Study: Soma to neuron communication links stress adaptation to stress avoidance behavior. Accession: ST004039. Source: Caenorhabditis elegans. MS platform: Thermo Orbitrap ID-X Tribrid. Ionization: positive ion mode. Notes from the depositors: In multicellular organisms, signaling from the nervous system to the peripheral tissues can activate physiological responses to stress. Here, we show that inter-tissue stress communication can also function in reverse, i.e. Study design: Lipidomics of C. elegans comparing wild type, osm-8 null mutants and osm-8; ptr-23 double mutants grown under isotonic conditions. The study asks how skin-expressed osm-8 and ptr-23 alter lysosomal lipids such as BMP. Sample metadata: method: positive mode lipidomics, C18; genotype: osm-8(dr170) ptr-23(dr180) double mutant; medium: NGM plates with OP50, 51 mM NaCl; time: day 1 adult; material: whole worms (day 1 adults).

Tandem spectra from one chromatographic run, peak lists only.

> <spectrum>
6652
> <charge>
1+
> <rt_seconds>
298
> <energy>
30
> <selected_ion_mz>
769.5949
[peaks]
529.0231: 0.042
413.2676: 0.125
185.0764: 0.092
184.0731: 1.000
180.9654: 0.041
100.9467: 0.038
86.0965: 0.036
83.1053: 0.033

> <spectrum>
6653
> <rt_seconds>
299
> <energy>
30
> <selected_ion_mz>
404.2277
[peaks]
311.8495: 0.287
284.7957: 0.293
88.1121: 1.000
59.0603: 0.334
58.0715: 0.275

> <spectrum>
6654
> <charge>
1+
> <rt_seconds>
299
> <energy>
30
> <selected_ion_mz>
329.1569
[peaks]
329.1559: 1.000
261.8549: 0.946
217.4755: 0.749
197.0797: 1.000

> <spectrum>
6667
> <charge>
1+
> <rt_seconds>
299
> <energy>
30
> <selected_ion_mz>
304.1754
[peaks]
287.9926: 0.841
163.6547: 1.000
98.8580: 0.792
66.7938: 0.833

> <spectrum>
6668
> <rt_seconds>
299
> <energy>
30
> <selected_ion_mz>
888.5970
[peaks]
888.5900: 0.106
800.5058: 0.114
705.4700: 0.033
258.1710: 0.058
202.1084: 0.052
185.0775: 0.052
184.1689: 0.039
184.0731: 1.000
166.1589: 0.027
124.9998: 0.022
123.1175: 0.022
99.9087: 0.021

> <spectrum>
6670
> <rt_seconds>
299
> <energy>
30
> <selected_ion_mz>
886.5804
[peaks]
798.4894: 0.081
703.4933: 0.039
184.0731: 1.000
123.1172: 0.023

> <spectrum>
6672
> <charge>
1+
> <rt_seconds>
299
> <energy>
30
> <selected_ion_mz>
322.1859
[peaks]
172.3361: 0.940
134.5468: 0.807
120.5815: 0.815
115.0558: 1.000
67.9432: 0.852
54.8754: 0.742

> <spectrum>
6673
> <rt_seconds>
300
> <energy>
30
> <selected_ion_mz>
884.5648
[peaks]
779.4250: 0.024
701.4785: 0.069
655.4337: 0.050
300.2324: 0.031
184.0732: 1.000
184.0421: 0.021
146.9820: 0.024
124.9996: 0.025

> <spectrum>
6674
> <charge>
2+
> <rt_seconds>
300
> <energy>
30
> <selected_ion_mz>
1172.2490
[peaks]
1172.2485: 1.000
1064.6869: 0.050
1021.6541: 0.066
981.1273: 0.050
965.1338: 0.047
782.4859: 0.058
385.2676: 0.052
298.2008: 0.090
285.1819: 0.162
284.1850: 0.051
260.1495: 0.041
216.1234: 0.217
202.1076: 0.140
196.3028: 0.039
191.3597: 0.042
184.1689: 0.280
184.0746: 0.039
166.1589: 0.090

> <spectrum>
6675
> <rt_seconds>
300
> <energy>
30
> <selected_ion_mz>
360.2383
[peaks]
268.3371: 0.528
133.0190: 0.645
88.1119: 1.000

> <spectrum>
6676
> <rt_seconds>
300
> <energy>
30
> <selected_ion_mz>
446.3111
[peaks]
443.1391: 0.245
232.4003: 0.252
168.4253: 0.293
88.1122: 1.000
59.0605: 0.425

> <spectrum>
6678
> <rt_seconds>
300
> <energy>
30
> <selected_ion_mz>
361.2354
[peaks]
361.2354: 1.000
235.1772: 0.052
127.8793: 0.053
101.0597: 0.089
59.0605: 0.095

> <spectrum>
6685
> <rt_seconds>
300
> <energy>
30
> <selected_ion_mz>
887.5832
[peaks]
887.5767: 0.106
799.4890: 0.054
759.4939: 0.037
485.2913: 0.046
343.8379: 0.027
340.2542: 0.044
285.1794: 0.064
258.1699: 0.068
230.8652: 0.027
202.1081: 0.083
185.0770: 0.098
184.1693: 0.073
184.0731: 1.000
166.1590: 0.035
125.0000: 0.030
123.1167: 0.076

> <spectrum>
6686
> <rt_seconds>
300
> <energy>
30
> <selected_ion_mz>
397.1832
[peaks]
169.4551: 0.876
144.8467: 0.872
134.7959: 0.913
128.5257: 0.794
75.1377: 0.886
73.1151: 0.774
72.3743: 0.770
69.9716: 0.844
59.0604: 1.000
56.6507: 0.767
50.7687: 0.856

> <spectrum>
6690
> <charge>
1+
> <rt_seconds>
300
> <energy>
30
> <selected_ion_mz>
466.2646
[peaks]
244.7170: 0.750
146.8574: 0.739
141.5007: 0.699
99.0435: 1.000
50.6903: 0.812

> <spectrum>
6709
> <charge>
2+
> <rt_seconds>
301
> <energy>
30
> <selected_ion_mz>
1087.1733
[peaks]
1878.1750: 0.167
1877.1354: 0.147
1593.9659: 0.092
1309.8075: 0.173
1087.1887: 0.805
980.6152: 0.185
880.0639: 0.140
879.5686: 0.106
839.0087: 0.096
661.6700: 0.094
581.3809: 0.154
555.8563: 0.095
499.3010: 0.191
367.2585: 0.150
298.2011: 0.436
285.1819: 0.362
284.1863: 0.169
260.1501: 0.154
216.1231: 1.000
202.1080: 0.352
185.3794: 0.091
166.1590: 0.309

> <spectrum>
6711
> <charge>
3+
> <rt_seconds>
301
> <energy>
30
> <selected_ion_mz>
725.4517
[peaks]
2058.0276: 0.091
1225.9989: 0.092
1119.7476: 0.088
1026.6061: 0.113
939.5801: 0.085
725.4553: 1.000
654.4182: 0.254
654.0842: 0.160
653.7507: 0.208
587.0434: 0.145
568.3547: 0.085
526.9683: 0.099
485.2889: 0.156
480.3437: 0.098
317.8306: 0.080
298.1996: 0.089
289.1729: 0.078
285.1842: 0.119
284.1835: 0.114
216.1237: 0.547
202.1077: 0.283
184.0738: 0.242

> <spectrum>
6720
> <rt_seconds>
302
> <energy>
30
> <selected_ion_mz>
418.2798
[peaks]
198.9774: 0.340
133.0759: 0.576
99.0440: 0.343
88.1123: 1.000
88.1056: 0.338

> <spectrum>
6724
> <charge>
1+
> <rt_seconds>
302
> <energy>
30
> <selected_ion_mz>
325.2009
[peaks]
219.3282: 0.977
219.2549: 0.924
154.9499: 0.978
112.4255: 1.000
58.1945: 0.900

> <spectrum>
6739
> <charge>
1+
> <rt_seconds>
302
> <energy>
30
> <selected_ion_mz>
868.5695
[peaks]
868.5683: 0.031
685.4816: 0.058
216.1222: 0.021
185.0768: 0.030
184.0732: 1.000
123.1169: 0.028

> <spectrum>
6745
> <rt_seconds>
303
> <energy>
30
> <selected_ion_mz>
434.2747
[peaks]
149.0235: 0.458
123.1164: 0.332
88.1121: 1.000
59.0602: 0.512

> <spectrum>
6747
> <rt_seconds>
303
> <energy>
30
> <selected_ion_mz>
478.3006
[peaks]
194.9583: 0.035
169.0885: 0.035
150.1328: 0.030
114.8981: 0.032
88.1119: 1.000
59.0604: 0.050
57.0433: 0.033

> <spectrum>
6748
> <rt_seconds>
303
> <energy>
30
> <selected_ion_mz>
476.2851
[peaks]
342.5643: 0.511
88.1121: 1.000
59.0604: 0.959

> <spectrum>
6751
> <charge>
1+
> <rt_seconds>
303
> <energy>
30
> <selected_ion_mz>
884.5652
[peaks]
780.4331: 0.028
702.4727: 0.048
684.4670: 0.024
397.7461: 0.024
185.0775: 0.077
184.0730: 1.000
146.9820: 0.035
110.9292: 0.021

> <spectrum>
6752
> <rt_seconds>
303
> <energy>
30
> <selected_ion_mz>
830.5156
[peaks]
647.4659: 0.028
185.0769: 0.025
184.0731: 1.000

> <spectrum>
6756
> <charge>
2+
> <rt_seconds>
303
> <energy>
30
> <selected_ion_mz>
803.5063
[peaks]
934.4286: 0.038
803.5106: 0.092
725.8730: 0.026
621.4451: 0.040
620.4371: 0.067
612.7966: 0.027
595.4015: 0.040
485.2828: 0.050
426.2693: 0.038
413.2658: 0.247
391.7406: 0.045
340.2495: 0.041
298.2016: 0.039
285.1826: 0.051
284.6840: 0.032
284.1855: 0.041
258.1703: 0.080
216.1232: 0.083
210.9434: 0.029
202.1078: 0.044
185.0769: 0.099
184.0731: 1.000

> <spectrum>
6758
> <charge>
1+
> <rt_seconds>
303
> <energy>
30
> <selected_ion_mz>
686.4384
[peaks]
680.7216: 0.462
545.4343: 1.000
489.7457: 0.447
450.3682: 0.456
234.9607: 0.464
184.0726: 0.955
121.0659: 0.520

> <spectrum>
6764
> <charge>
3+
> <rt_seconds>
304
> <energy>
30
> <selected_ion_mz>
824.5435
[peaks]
824.5378: 0.098
790.5379: 0.023
778.4979: 0.029
185.0770: 0.022
184.0732: 1.000

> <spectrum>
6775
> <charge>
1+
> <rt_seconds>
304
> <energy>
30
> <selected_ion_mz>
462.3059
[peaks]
345.2029: 0.346
120.0662: 0.320
102.1276: 0.503
88.1119: 1.000
59.0602: 0.479

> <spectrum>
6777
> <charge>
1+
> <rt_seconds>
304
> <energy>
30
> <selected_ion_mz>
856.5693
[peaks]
185.0767: 0.024
184.0732: 1.000

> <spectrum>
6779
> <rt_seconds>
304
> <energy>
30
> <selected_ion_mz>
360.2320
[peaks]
360.2306: 0.750
231.0222: 0.374
95.0857: 0.449
88.1122: 1.000

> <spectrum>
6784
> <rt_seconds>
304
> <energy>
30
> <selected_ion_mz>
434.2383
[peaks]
182.0459: 0.525
169.0855: 0.508
163.0168: 0.420
149.0235: 0.932
88.1120: 1.000

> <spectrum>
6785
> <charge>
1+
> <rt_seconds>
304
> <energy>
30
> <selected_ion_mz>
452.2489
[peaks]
239.1493: 0.764
153.9999: 0.625
133.0860: 0.909
100.8719: 0.807
89.0596: 1.000
67.0159: 0.783

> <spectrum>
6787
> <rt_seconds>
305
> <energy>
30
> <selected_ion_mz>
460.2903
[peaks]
442.8231: 0.526
330.3909: 0.433
135.0806: 0.539
119.0851: 1.000
88.1118: 0.691
67.9861: 0.509
57.0029: 0.446

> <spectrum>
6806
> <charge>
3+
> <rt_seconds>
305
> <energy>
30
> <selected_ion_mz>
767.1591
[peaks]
1265.7556: 0.062
1151.7275: 0.066
1001.6436: 0.071
982.5955: 0.075
868.5531: 0.076
767.1581: 0.773
696.1160: 0.072
695.7897: 0.104
695.4460: 0.065
617.9065: 0.063
533.8351: 0.079
533.3313: 0.081
485.2860: 0.161
476.8210: 0.078
476.3178: 0.121
385.2672: 0.080
285.1820: 0.102
284.1864: 0.116
216.1230: 0.307
202.1069: 0.220
184.0729: 1.000
166.1592: 0.097

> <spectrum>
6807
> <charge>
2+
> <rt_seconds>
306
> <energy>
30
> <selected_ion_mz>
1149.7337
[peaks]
2116.3394: 0.091
2002.2498: 0.069
2001.2815: 0.060
1718.0837: 0.068
1434.9044: 0.059
1149.7378: 1.000
1051.6362: 0.067
901.0925: 0.063
782.4796: 0.080
768.4648: 0.103
668.4470: 0.093
499.3038: 0.094
485.2843: 0.096
467.3493: 0.059
385.2715: 0.115
367.2613: 0.086
298.2014: 0.125
285.1819: 0.154
284.1861: 0.062
216.1227: 0.360
202.1076: 0.192
166.1593: 0.170

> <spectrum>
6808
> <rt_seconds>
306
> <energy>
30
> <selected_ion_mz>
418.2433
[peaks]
335.3499: 0.336
181.0190: 0.391
180.1020: 0.983
120.0806: 1.000
88.1121: 0.998
74.0960: 0.336

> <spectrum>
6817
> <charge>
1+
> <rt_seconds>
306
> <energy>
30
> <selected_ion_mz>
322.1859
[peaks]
265.3436: 0.999
247.3458: 0.870
216.3309: 0.995
86.8918: 0.886
57.9294: 1.000
57.0334: 0.897
56.1312: 0.819

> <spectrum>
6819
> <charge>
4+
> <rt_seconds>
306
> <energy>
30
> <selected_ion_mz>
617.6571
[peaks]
868.5513: 0.079
860.0605: 0.155
762.8373: 0.171
617.6576: 1.000
585.3757: 0.147
567.3647: 0.092
507.0018: 0.104
506.6654: 0.138
485.2864: 0.116
476.8200: 0.076
476.3166: 0.170
426.2772: 0.077
376.2709: 0.082
335.2273: 0.102
334.7292: 0.145
325.7242: 0.099
285.1832: 0.076
284.6824: 0.080
284.1852: 0.098
202.1080: 0.165
201.1284: 0.081
184.0734: 0.202

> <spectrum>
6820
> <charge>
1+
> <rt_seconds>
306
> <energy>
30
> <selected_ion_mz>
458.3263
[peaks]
289.7210: 0.631
127.3571: 0.555
89.6702: 0.582
88.1119: 1.000
70.5865: 0.587
57.0697: 0.653
50.5928: 0.482

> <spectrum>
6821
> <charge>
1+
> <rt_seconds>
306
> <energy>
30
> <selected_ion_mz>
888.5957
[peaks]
888.5853: 0.059
705.4814: 0.048
185.0771: 0.044
184.0731: 1.000
165.8261: 0.026
144.1012: 0.056

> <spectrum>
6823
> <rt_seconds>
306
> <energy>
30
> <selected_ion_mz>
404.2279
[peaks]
188.4916: 0.263
181.1628: 0.250
123.7731: 0.266
98.8296: 0.230
96.6247: 0.247
96.4773: 0.207
88.1120: 1.000
85.3798: 0.238
66.4225: 0.241
65.2840: 0.240
60.6539: 0.272

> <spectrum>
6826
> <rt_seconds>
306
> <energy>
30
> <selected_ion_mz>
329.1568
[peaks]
145.7691: 0.704
88.1117: 1.000
54.9848: 0.896
52.4063: 0.730

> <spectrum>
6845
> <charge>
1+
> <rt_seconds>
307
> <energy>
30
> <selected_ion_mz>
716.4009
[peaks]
504.9453: 0.035
199.1124: 0.034
184.0726: 0.194
133.0653: 0.094
129.0552: 0.040
119.0852: 1.000
111.0440: 0.039
89.0594: 0.037

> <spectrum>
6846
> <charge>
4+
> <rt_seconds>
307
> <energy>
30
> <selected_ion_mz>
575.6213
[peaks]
633.3878: 0.194
585.3785: 0.192
575.6213: 1.000
568.3661: 0.215
540.1150: 0.180
522.3537: 0.205
485.2856: 0.384
476.3094: 0.207
334.7289: 0.342
284.6854: 0.205
284.1870: 0.219
202.1079: 0.474

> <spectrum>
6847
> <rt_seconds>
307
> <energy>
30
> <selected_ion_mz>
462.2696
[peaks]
402.3357: 1.000
376.2989: 0.518
137.2101: 0.497
88.2418: 0.488
88.1118: 0.983
69.7255: 0.500
67.7265: 0.529

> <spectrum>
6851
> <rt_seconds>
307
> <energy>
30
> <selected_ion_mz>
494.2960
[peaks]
285.1844: 0.613
284.6859: 0.615
253.9272: 0.447
202.1055: 0.632
123.1166: 0.976
102.1276: 0.684
102.0911: 1.000

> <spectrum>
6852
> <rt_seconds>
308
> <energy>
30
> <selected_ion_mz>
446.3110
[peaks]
313.2825: 0.346
265.9408: 0.354
98.9183: 0.324
88.1118: 1.000

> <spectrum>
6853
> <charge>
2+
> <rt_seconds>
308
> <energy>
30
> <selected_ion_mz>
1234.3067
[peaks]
2286.4502: 0.138
2285.4495: 0.135
2003.2349: 0.114
2002.2987: 0.164
1435.9215: 0.106
1236.3020: 0.108
1235.8171: 1.000
1234.2976: 0.099
1084.7144: 0.177
1084.2103: 0.163
1043.6804: 0.120
1043.1765: 0.154
952.6254: 0.096
942.6293: 0.119
668.4547: 0.139
467.3434: 0.103
385.2690: 0.270
367.2605: 0.147
302.1973: 0.143
285.1810: 0.149
202.1078: 0.228
184.1692: 0.500

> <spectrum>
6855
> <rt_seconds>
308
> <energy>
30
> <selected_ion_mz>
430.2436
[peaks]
133.9174: 0.307
123.1165: 0.327
102.1273: 0.315
88.1123: 1.000
54.0238: 0.299

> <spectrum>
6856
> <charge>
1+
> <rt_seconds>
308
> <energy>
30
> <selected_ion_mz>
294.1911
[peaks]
280.5426: 0.702
193.8333: 0.698
168.6265: 0.796
125.5572: 0.810
118.0264: 1.000
87.3431: 0.685
65.4347: 0.660

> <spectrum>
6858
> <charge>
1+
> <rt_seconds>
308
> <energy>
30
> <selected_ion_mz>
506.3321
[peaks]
416.0598: 0.342
184.9294: 0.322
115.0738: 0.412
99.0433: 0.517
88.1120: 1.000

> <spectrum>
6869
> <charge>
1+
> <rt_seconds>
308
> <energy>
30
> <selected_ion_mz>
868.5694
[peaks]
868.5593: 0.043
685.4804: 0.038
185.0758: 0.021
184.0731: 1.000

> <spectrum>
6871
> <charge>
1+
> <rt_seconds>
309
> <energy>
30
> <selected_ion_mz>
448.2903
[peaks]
298.2714: 0.215
110.9897: 0.188
88.1117: 1.000
59.0603: 0.206

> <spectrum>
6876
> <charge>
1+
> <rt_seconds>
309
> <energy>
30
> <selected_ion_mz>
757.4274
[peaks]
711.4173: 0.045
673.7468: 0.047
614.0699: 0.049
292.0562: 0.050
202.1096: 0.055
185.0771: 0.064
184.0733: 1.000
84.0807: 0.056

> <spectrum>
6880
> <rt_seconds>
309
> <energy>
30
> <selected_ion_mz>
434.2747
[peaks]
268.2794: 0.416
220.1427: 0.427
209.2055: 0.421
88.1121: 1.000

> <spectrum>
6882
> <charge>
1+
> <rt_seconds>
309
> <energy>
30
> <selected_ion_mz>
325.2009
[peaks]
103.6402: 1.000
89.1238: 0.718
82.2078: 0.807
71.8983: 0.703
64.6133: 0.700
59.2129: 0.776
57.3340: 0.726

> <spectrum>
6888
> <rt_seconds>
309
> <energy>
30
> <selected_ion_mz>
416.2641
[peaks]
199.8810: 0.646
119.0857: 0.628
88.1121: 1.000
59.0599: 0.616

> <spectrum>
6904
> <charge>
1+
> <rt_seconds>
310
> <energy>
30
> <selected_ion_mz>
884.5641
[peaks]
884.5580: 0.021
184.0731: 1.000
125.0003: 0.030

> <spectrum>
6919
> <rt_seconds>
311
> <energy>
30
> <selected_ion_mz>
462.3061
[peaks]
435.4474: 0.421
317.8980: 0.480
288.0507: 0.388
102.1278: 0.791
88.1120: 1.000
62.9984: 0.408
59.0603: 0.723

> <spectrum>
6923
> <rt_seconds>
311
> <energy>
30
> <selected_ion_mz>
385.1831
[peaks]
140.8882: 0.634
109.0646: 1.000
97.0648: 0.890

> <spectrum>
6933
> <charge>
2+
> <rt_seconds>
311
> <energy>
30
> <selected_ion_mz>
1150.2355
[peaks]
2116.3035: 0.058
2002.2909: 0.062
1150.2400: 1.000
901.5815: 0.061
901.0892: 0.041
801.0373: 0.047
782.4847: 0.046
768.4664: 0.057
668.4451: 0.043
581.3758: 0.043
499.3017: 0.086
485.2850: 0.062
467.3517: 0.047
385.2697: 0.095
367.2576: 0.055
298.2011: 0.078
285.1812: 0.108
284.1859: 0.049
216.1228: 0.327
202.1073: 0.136
184.1689: 0.079
166.1588: 0.125

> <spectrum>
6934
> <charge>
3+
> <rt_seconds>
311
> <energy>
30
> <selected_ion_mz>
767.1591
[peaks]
1151.7295: 0.068
1058.6519: 0.094
1058.1595: 0.070
1001.6421: 0.099
1001.1438: 0.074
868.5484: 0.067
850.5441: 0.063
767.1598: 1.000
695.7853: 0.086
618.4023: 0.075
567.3614: 0.063
533.3335: 0.108
485.2846: 0.144
476.3143: 0.090
426.2697: 0.063
385.2695: 0.062
285.1820: 0.129
284.1849: 0.104
216.1228: 0.451
202.1072: 0.222
184.0732: 0.258
166.1587: 0.096
